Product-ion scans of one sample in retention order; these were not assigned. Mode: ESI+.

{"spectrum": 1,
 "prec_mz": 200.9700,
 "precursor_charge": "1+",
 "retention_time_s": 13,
 "masses": [84.9598, 102.9703, 116.9883, 134.9988, 153.0094, 162.9938, 172.9780, 190.9887, 191.9896, 200.9729],
 "heights": [362, 60, 48, 243, 93, 254, 131, 999, 95, 223]}

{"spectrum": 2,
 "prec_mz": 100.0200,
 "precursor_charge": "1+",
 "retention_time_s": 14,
 "masses": [56.9653, 58.9982, 77.0085, 82.0139, 83.0144],
 "heights": [45, 436, 236, 999, 43]}

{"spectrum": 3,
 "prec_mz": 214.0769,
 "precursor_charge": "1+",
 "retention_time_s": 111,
 "masses": [84.9601, 88.0758, 103.0586, 127.0370, 131.9303, 141.0006, 149.9407, 176.9381, 204.9333, 214.0774],
 "heights": [497, 386, 212, 422, 294, 974, 514, 408, 304, 999]}

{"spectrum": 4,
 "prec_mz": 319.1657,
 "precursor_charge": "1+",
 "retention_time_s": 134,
 "masses": [84.0812, 219.1130, 281.2143, 319.1648],
 "heights": [76, 235, 57, 999]}

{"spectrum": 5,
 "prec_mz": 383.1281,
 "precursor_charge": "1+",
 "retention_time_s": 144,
 "masses": [58.0655, 122.0601, 180.1024, 204.0320, 383.1273],
 "heights": [45, 126, 999, 58, 327]}

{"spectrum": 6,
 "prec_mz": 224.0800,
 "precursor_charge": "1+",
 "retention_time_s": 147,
 "masses": [67.0547, 125.0154, 153.0705, 163.0314, 179.0625, 189.0471, 206.0728, 207.0574],
 "heights": [94, 805, 42, 92, 525, 94, 104, 999]}

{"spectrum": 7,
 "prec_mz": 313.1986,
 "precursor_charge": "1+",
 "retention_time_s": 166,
 "masses": [84.9597, 174.8993, 192.8497, 192.9098, 248.8992, 253.1921, 266.9102, 295.2031, 313.1969],
 "heights": [29, 32, 22, 32, 126, 22, 105, 20, 999]}

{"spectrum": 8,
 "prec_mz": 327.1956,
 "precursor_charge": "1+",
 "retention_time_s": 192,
 "masses": [143.0860, 145.1017, 157.1020, 223.1494, 225.1659, 249.1644, 267.1748, 309.1856, 310.0813, 327.1991],
 "heights": [87, 167, 79, 175, 85, 86, 434, 385, 140, 999]}

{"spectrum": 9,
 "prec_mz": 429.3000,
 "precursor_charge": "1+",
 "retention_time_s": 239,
 "masses": [81.0701, 95.0858, 107.0856, 109.1014, 121.1015, 133.1014, 157.1017, 159.1173, 411.2912, 429.3044],
 "heights": [607, 560, 440, 381, 338, 329, 421, 482, 999, 677]}

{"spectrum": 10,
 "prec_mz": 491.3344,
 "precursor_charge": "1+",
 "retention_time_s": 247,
 "masses": [81.0703, 93.0704, 107.0860, 121.1015, 233.7657, 265.8123, 285.9309, 330.1323, 348.1449, 491.3350],
 "heights": [33, 23, 30, 28, 24, 24, 23, 39, 53, 999]}

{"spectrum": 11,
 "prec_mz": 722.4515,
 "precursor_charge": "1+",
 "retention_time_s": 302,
 "masses": [162.0920, 168.1018, 180.1018, 225.0852, 305.1879, 430.2708, 535.1827],
 "heights": [58, 101, 999, 57, 134, 403, 66]}

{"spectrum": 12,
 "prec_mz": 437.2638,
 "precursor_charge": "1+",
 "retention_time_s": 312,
 "masses": [69.0704, 93.0701, 95.0861, 107.0858, 109.1016, 121.1011, 212.2473, 368.3384, 413.2345, 437.2630],
 "heights": [18, 20, 28, 26, 20, 30, 18, 18, 22, 999]}

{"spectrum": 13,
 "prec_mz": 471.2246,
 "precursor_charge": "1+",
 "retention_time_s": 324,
 "masses": [80.9481, 413.2675, 429.2335, 435.2485, 436.2517, 447.2416, 448.2454, 465.2528],
 "heights": [602, 121, 46, 999, 125, 122, 66, 74]}

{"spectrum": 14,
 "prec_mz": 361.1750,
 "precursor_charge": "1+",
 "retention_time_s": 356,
 "masses": [51.0205, 52.0538, 70.0406, 72.1063, 95.0579, 96.9230, 181.9962, 321.1826, 343.1638, 361.1736],
 "heights": [41, 41, 44, 48, 54, 50, 64, 229, 116, 999]}

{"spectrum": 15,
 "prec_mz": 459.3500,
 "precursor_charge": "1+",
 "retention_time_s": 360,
 "masses": [81.0699, 109.1010, 149.0960, 459.3437],
 "heights": [70, 53, 58, 999]}

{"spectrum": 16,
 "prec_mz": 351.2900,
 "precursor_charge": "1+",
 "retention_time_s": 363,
 "masses": [95.0857, 118.1111, 351.2881],
 "heights": [67, 69, 999]}

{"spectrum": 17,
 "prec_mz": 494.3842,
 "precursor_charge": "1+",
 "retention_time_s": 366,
 "masses": [104.1072, 184.0725, 261.8817, 303.7764, 343.1198, 359.1594, 423.3251, 427.1478, 459.3366],
 "heights": [65, 108, 73, 64, 84, 999, 100, 116, 85]}

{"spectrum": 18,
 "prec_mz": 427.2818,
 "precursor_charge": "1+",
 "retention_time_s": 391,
 "masses": [81.0701, 95.0860, 165.0909, 166.0943, 210.8346, 243.2107, 257.2281, 267.2062, 302.8433, 427.2800],
 "heights": [42, 61, 85, 54, 42, 53, 47, 52, 43, 999]}

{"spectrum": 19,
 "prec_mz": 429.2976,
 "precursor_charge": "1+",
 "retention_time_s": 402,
 "masses": [149.0963, 176.2122, 376.4277, 411.3253, 429.2962],
 "heights": [292, 31, 40, 43, 999]}

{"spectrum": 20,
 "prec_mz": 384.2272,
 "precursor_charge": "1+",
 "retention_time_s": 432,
 "masses": [55.8901, 111.9581, 186.0670, 221.1521, 305.8613, 343.2237, 384.2272],
 "heights": [43, 47, 86, 557, 54, 315, 999]}

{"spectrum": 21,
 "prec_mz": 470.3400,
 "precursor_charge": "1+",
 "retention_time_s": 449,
 "masses": [72.9535, 90.9766, 321.2770, 470.3343],
 "heights": [52, 105, 378, 999]}

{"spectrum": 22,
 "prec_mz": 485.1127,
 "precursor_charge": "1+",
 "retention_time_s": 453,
 "masses": [64.9776, 187.0366, 321.2773, 485.1126],
 "heights": [79, 259, 256, 999]}

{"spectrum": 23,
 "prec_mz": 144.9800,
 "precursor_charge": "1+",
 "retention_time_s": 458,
 "masses": [62.9295, 103.9557, 121.9663, 144.9824],
 "heights": [188, 113, 999, 53]}

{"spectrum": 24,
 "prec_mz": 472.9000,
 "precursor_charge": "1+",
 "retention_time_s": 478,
 "masses": [64.9779, 90.9770, 200.9518, 442.7947],
 "heights": [999, 139, 513, 84]}

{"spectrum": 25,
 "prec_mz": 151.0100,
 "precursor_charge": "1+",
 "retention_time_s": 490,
 "masses": [77.9992, 87.0041, 88.0045, 95.0859, 97.0095, 111.0202, 113.9639, 115.9643, 131.9747, 138.9804],
 "heights": [80, 999, 770, 80, 617, 251, 285, 138, 87, 68]}

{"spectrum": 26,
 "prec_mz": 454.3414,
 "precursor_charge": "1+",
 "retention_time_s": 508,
 "masses": [155.9182, 172.0498, 274.9704, 305.2826, 454.3418],
 "heights": [23, 143, 24, 93, 999]}

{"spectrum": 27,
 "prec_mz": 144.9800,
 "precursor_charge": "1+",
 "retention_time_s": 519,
 "masses": [62.9295, 103.9556, 121.9663, 144.9823],
 "heights": [168, 103, 999, 54]}

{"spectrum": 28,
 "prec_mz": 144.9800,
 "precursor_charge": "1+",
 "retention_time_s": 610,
 "masses": [62.9295, 103.9556, 121.9663, 144.9824],
 "heights": [185, 111, 999, 57]}

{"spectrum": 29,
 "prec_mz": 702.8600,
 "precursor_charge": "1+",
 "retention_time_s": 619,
 "masses": [90.9768, 113.9925, 158.9642, 226.9520, 362.9223, 386.7802, 586.5650],
 "heights": [538, 42, 512, 999, 46, 41, 43]}

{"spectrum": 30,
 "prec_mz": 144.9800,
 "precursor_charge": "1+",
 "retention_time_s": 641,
 "masses": [62.9295, 103.9556, 121.9662, 144.9823],
 "heights": [190, 112, 999, 54]}

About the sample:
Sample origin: Rattus norvegicus
Acquired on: Q Exactive
Preparation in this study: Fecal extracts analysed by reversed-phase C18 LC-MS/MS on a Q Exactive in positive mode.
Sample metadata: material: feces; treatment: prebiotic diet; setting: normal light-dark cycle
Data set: ONR Primary - Rat - fecal
Keywords: ONR, Stool, metabolomics, sleep, GNPS
